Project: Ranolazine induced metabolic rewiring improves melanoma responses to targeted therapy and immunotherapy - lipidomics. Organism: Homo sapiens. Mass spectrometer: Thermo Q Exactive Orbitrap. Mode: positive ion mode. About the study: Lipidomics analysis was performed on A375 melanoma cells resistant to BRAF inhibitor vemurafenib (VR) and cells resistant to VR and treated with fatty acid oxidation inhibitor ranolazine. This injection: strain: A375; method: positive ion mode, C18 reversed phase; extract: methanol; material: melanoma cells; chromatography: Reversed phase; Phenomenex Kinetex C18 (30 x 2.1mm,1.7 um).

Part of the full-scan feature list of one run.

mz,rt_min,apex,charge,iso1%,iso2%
437.4361,3.70,5.1e4,-,-,-
681.4842,3.70,4.9e4,-,-,-
183.1859,3.72,2.3e5,-,-,-
153.0912,3.72,2.1e5,-,-,-
198.1492,3.72,2.0e5,-,-,-
171.1018,3.72,1.9e5,-,-,-
227.1281,3.72,1.9e5,-,-,-
165.0913,3.72,1.3e5,-,-,-
297.1701,3.72,9.8e4,-,-,-
260.1496,3.72,8.7e4,-,-,-
187.0968,3.72,7.1e4,-,-,-
287.1493,3.72,6.7e4,-,-,-
299.1857,3.72,6.5e4,-,-,-
295.1545,3.72,6.2e4,-,-,-
462.2704,3.72,6.1e4,-,-,-
329.1594,3.72,6.0e4,-,-,-
173.1175,3.72,5.9e4,-,-,-
331.1757,3.74,6.3e4,-,-,-
367.2121,3.74,6.2e4,-,-,-
230.1391,3.74,4.9e4,-,-,-
532.3127,3.74,4.1e4,-,-,-
183.1019,3.77,2.6e5,-,-,-
245.1388,3.77,5.7e4,-,-,-
339.2172,3.77,4.2e4,-,-,-
330.1915,3.77,4.2e4,-,-,-
439.2685,3.77,4.2e4,-,-,-
313.2012,3.77,4.0e4,-,-,-
287.1856,3.77,3.9e4,-,-,-
334.1864,3.79,2.6e5,-,-,-
292.1758,3.79,9.5e4,-,-,-
257.1387,3.79,9.2e4,-,-,-
281.1750,3.79,7.6e4,-,-,-
366.2129,3.79,4.5e4,-,-,-
170.0895,3.79,4.4e4,-,-,-
428.3009,3.79,4.4e4,-,-,-
156.1579,3.79,4.0e4,-,-,-
411.2381,3.79,3.9e4,-,-,-
454.2657,3.79,3.8e4,-,-,-
143.0705,3.79,3.8e4,-,-,-
355.2121,3.81,5.8e4,-,-,-
